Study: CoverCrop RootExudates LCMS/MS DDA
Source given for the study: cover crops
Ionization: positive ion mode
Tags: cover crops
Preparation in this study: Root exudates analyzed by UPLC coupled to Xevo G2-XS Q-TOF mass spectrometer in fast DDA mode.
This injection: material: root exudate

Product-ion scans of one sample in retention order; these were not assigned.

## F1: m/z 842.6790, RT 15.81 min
strong (>30%): 842.6764
medium (5-30%): 382.6635 395.0967 401.1071 454.1992 633.8000 640.4478 640.5203 640.7487 654.9442 677.4451 758.0058 760.9305 760.9651 769.8567 776.4996 801.5851 826.5115

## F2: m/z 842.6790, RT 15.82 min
strong (>30%): 842.6845
medium (5-30%): 649.0601
weak (<5%): 99.0786 117.0885 182.2000 225.2549 252.1981 540.9745 562.8787 657.1749 703.4191 781.8010 782.7587 787.7619 802.4230 815.2917

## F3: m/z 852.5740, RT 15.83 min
strong (>30%): 852.5780
medium (5-30%): 589.4999 757.4779
weak (<5%): 586.1792 769.0632

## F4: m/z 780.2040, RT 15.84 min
strong (>30%): 780.1995
medium (5-30%): 244.1674 259.0529 298.2415 357.3377 441.9615 525.0766 618.9727 626.3806 662.4551 726.5680

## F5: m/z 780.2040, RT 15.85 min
strong (>30%): 706.8931 780.2063
medium (5-30%): 80.9534 99.0790 313.2046 461.0440 515.3447 654.9745 664.0645 698.9411 699.9672 737.4656

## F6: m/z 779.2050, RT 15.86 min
strong (>30%): 779.2092
medium (5-30%): 370.9515 508.9479 527.1352 668.4621 682.5044 716.5234
weak (<5%): 373.1556

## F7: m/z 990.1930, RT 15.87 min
strong (>30%): 990.1841
medium (5-30%): 911.3613
weak (<5%): 311.1694 426.0569 743.1234 830.7166 921.6478 944.7901 948.3719

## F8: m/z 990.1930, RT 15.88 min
strong (>30%): 990.2065
medium (5-30%): 892.5889
weak (<5%): 634.0918 681.8537 697.0948 855.8237 896.5595 950.9321

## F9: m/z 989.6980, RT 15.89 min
strong (>30%): 989.7112
medium (5-30%): 277.0912 373.2016 626.7238 762.2220 783.7664 792.2398 811.6650 819.5441 835.7776 960.9749

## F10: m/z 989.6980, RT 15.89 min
strong (>30%): 989.6997
medium (5-30%): 259.0710 328.0058 503.0003 791.0622 819.2893 861.2826 881.0505 882.5739

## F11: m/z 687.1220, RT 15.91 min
strong (>30%): 687.1175
medium (5-30%): 177.1123 189.0520 247.1683 343.1845 351.2408 415.2841 419.3894 467.8279 469.3239 503.3217 553.8699 570.4584 629.4866 660.4047 667.4553

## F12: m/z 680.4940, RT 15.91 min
strong (>30%): 111.1143 250.1546 283.2570 301.1736 328.9845 415.1648 488.1347 644.5883 656.6911 664.6603

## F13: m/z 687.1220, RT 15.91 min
strong (>30%): 687.1272
medium (5-30%): 402.0700 525.8599 618.5336 667.1992
weak (<5%): 207.0267 443.2038 466.0121 488.4078 505.4391 557.9623 609.3066 647.5282 660.3878 673.4094

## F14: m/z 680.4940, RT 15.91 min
strong (>30%): 282.0970 284.1840 381.0774 441.9398 457.2737 551.1425 561.8381 631.3143 633.4059 640.8759 643.5564

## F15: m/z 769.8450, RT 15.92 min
strong (>30%): 769.8502
medium (5-30%): 422.2749
weak (<5%): 279.2357 310.1782 313.2219 363.2222 451.6609 666.4050 667.4605 701.5177

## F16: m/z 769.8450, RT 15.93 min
strong (>30%): 769.8524
weak (<5%): 195.9277 319.0033 339.2691 425.0861 426.4152 476.7035 561.0325 563.4189 601.3648 611.5079 640.4408 644.2188 658.6198 679.4924 724.1190 753.5103 764.4647

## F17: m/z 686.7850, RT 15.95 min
strong (>30%): 265.8586 437.0280 441.3145 460.3031 489.3245 519.3057 550.9623 595.7784 604.9592 646.9713 647.5112 658.9479 685.1307

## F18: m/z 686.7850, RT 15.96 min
strong (>30%): 686.7933
medium (5-30%): 570.8854
weak (<5%): 71.0815 101.0918 216.9248 283.0710 342.0201 396.2633 488.3248 558.9285 576.4070 609.8893 610.9810 620.4078 621.2768 667.4705 669.9340

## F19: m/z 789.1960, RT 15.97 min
strong (>30%): 190.0599 353.0014 412.0289 460.5289 493.3982 578.0468 706.9689 735.4752 760.5983 776.5839 784.5339
medium (5-30%): 296.1927

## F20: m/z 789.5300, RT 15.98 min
strong (>30%): 789.5305
medium (5-30%): 277.2404 568.9145 726.5159 773.9013
weak (<5%): 222.1113 281.2427 545.5381 559.5165 569.2296 590.4345 628.1840 630.3678 659.6194

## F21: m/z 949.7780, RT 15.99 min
strong (>30%): 949.7684
medium (5-30%): 115.0773 281.2592 634.7610 916.5958 937.5709
weak (<5%): 217.1095 217.9418 306.9764 436.3607 547.5106 563.3065 660.5082 682.4232 687.5493 843.5226 921.4666 921.5701

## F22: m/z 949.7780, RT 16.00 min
strong (>30%): 491.1437 949.7908
medium (5-30%): 357.1776 514.0949 633.5214 691.5093 740.0157 792.6368 818.2111 836.0992 851.2884 864.6725 865.4788 924.5776

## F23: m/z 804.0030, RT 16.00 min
strong (>30%): 452.3279 461.8407 701.5753 731.8153
medium (5-30%): 464.9489 538.9399 574.9623 691.5093 731.4528 773.5580 781.5375

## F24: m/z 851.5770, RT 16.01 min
strong (>30%): 157.1051 210.1513 457.9586 749.6976 757.0095 806.6896 811.8627 824.3100 840.5770 851.5724

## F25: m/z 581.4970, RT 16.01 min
strong (>30%): 104.1060 107.9652 251.2336 371.1720 411.0668 455.3215 500.9801 501.0071 507.0333 541.4495 554.3455 555.3432

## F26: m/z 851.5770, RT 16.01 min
strong (>30%): 429.2911 722.9857 770.9780 788.5459 818.7123 826.5839
medium (5-30%): 113.0580 175.1265 361.2285 399.3293 446.7960 696.4727 733.4351 811.6142

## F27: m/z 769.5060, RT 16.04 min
strong (>30%): 729.5577
medium (5-30%): 253.1429 279.1125 400.3280 427.9448 709.6062 730.0259

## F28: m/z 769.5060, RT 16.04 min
strong (>30%): 769.5091
medium (5-30%): 133.0892 724.5211 747.5451 758.4008
weak (<5%): 249.0725 313.1996 333.1547 368.9557 381.0421 465.3465 574.5644 586.6003 603.4098 686.9845 729.3722

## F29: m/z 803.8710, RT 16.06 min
strong (>30%): 803.8812
medium (5-30%): 267.2204 593.1895 639.2731 653.9927 684.1207 705.3096 785.7518
weak (<5%): 263.0825 719.9226 758.3673

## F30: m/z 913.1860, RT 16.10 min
strong (>30%): 913.1870
medium (5-30%): 497.3889 569.8597
weak (<5%): 201.1244 252.9021 419.2433 547.0150 702.5243 749.9097 807.5408 868.5681 896.0220

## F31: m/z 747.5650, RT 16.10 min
strong (>30%): 747.5758
medium (5-30%): 233.8993 265.1702 323.1687 342.3442 344.9325 416.2578 453.2989 464.3022 551.5108 553.3621 650.4700 666.9356 687.4432 722.2378
weak (<5%): 115.0720 279.2585 587.5041

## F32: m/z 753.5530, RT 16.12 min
strong (>30%): 753.5632
medium (5-30%): 161.0136 319.1648 369.3888 398.0820 737.5158
weak (<5%): 275.1504 369.3777 516.3790 667.7834

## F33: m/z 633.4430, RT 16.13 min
strong (>30%): 117.0894 184.1027 199.9956 301.1115 328.9261 341.0464 369.4563 423.2636 593.0382 601.2843

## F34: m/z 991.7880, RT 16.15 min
strong (>30%): 991.7786
medium (5-30%): 327.2604 788.9000
weak (<5%): 337.0840 341.0224 389.2600 638.3100 645.8860 787.5839 846.0198 871.7910 955.7036

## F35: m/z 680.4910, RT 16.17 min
strong (>30%): 227.0667 238.9459 261.2202 334.8879 390.2511 409.7575 545.3784 555.3580 603.8896 607.3831 613.3417 652.3860 667.8545

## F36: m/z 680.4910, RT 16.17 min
strong (>30%): 306.1221 311.3011 335.0557 341.3345 405.3200 443.1921 484.2494 497.3391 529.1275 544.2083 549.8735 623.3738 667.4161

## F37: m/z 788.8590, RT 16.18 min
strong (>30%): 788.8654
weak (<5%): 107.0804 107.9734 310.2153 341.7773 375.9008 405.3679 432.0790 471.7426 509.2488 551.7091 554.3436 591.3623 619.0511 728.9631 744.4758

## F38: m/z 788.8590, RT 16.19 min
strong (>30%): 788.8644
medium (5-30%): 430.9657 510.1351 634.1569 682.7117 743.4730 749.5853
weak (<5%): 357.2833 455.9344 558.3656 587.4699 706.9282 728.9960 757.8152 780.8857

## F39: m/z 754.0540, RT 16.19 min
strong (>30%): 754.0585
medium (5-30%): 244.9397 301.2064 313.2688 370.3745 371.2444 389.2539 442.3338 571.1082 689.2145 689.4514 727.5054
weak (<5%): 152.0446 177.1266 405.2034 583.5839 672.4308 699.3538

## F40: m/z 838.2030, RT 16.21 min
strong (>30%): 358.0714 566.9062 707.4961 713.0686 749.0392 774.9359 780.9202
medium (5-30%): 311.0075 373.0740 434.0824 507.5493 647.8736 797.5563 798.3969

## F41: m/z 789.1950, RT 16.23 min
strong (>30%): 789.1982
medium (5-30%): 375.0885
weak (<5%): 90.9782 175.1264 239.1342 261.9140 313.7200 337.0164 366.2303 435.9361 451.2005 535.9048 573.2321 640.1442 675.0814 715.0090 761.6068 762.2177

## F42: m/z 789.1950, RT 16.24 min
strong (>30%): 789.1957
weak (<5%): 142.9499 161.0197 277.9203 487.3424 570.1109 621.3783 658.6538 686.7883 701.5016 707.2130 744.6160 757.4629 762.2039 772.0329

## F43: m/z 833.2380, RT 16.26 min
strong (>30%): 355.0687 356.0672 430.0869 833.2471
medium (5-30%): 215.1548 221.0788 221.0950 222.0860 281.0416 281.0572 282.0562 283.0544 332.0309 355.0891 356.0826 429.0854 503.1053 754.7548

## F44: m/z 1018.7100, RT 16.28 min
strong (>30%): 1018.7111
medium (5-30%): 239.0239 505.4179 610.5599 670.9481 729.2398 754.6612 770.1174 843.1889 932.6771 977.0249

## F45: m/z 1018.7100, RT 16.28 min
strong (>30%): 1018.6960
medium (5-30%): 638.0549 681.6508 718.2348 718.4611 735.8827 861.2527 872.2615 881.3979 884.9308 972.8342 977.1351

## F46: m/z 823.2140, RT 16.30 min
strong (>30%): 158.0997 280.1520 374.9580 420.3213 443.9781 501.3963 565.0797 568.5147 687.7943 742.9478 776.4322

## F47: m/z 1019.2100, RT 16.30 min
strong (>30%): 1019.2047
medium (5-30%): 769.5356 837.5618
weak (<5%): 628.0818 649.0074 665.3529 733.7901 778.4934 823.8326 838.8994 885.9140 986.2431 986.4640 990.6053

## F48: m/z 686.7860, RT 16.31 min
strong (>30%): 125.1297 301.1724 381.2372 421.0440 453.7888 460.2781 468.3016 506.2137 542.9948 551.2996 604.9594 616.6978 624.1790 660.3758 660.4016 670.6448 674.9792 682.3419

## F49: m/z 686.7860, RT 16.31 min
strong (>30%): 129.1315 133.0907 200.9541 344.0105 361.0117 373.3733 440.3072 480.3466 490.3681 498.0754 540.6914 626.2591 641.4461 660.3767

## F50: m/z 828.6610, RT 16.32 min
strong (>30%): 828.6699
medium (5-30%): 212.9572 233.1700 438.2775 565.5050 683.5145 740.6555 755.5817 756.5983 814.8516
weak (<5%): 232.0107 613.5193 768.7229 788.4950

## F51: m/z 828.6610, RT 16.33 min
strong (>30%): 828.6728
medium (5-30%): 278.1825 372.2292 379.7352 454.8410 454.8727 458.9539 476.2100 681.4373 690.0021 783.5048 812.9675

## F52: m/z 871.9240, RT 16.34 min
strong (>30%): 684.4594 871.9177
medium (5-30%): 462.7386 493.1712 579.5511 585.2321 664.3312 678.9806 696.4460 711.4810 718.9323 729.8179 753.7189 762.9771 809.5770 844.5992 847.5830 852.6011

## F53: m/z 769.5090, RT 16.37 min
strong (>30%): 769.5072
medium (5-30%): 173.0565 210.9938 329.0110 419.1580 447.2979 588.3634 598.1147 681.4501 696.9003

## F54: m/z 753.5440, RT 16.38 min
strong (>30%): 270.9732 277.1452 612.4193 619.1371 672.9475 698.1735 707.4089 708.6459 713.0179 724.4937

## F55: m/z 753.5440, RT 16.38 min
strong (>30%): 107.9664 331.2056 348.0982 375.9785 421.2581 497.4949 498.9013 527.4461 672.9329 739.4299

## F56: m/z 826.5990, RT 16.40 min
strong (>30%): 185.0719 195.1743 364.7230 395.7391 411.2251 462.1491 709.9380 745.9290 795.5169 818.2482

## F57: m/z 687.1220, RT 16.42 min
strong (>30%): 687.1313
medium (5-30%): 233.9157 432.3069 643.3401
weak (<5%): 322.1752 339.3215 360.0145 369.2239 376.9030 431.7713 469.0034 482.9348 534.2831 580.6739 671.1870

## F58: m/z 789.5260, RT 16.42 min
strong (>30%): 789.5233
medium (5-30%): 246.9966 270.1049 277.1431 432.0837 518.8615 586.9244 637.3743 696.4692 699.8463 707.8454 736.5035 747.2755 748.5562 754.2369 772.3748

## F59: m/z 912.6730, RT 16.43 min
strong (>30%): 912.6788
medium (5-30%): 81.0315 224.1656 229.0792 231.1638 615.4232 621.4232 743.3667 766.9302 823.2371 828.2061 829.1182 877.6844

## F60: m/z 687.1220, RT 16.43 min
strong (>30%): 215.0988 346.9895 426.0869 435.3555 514.5223 639.4225
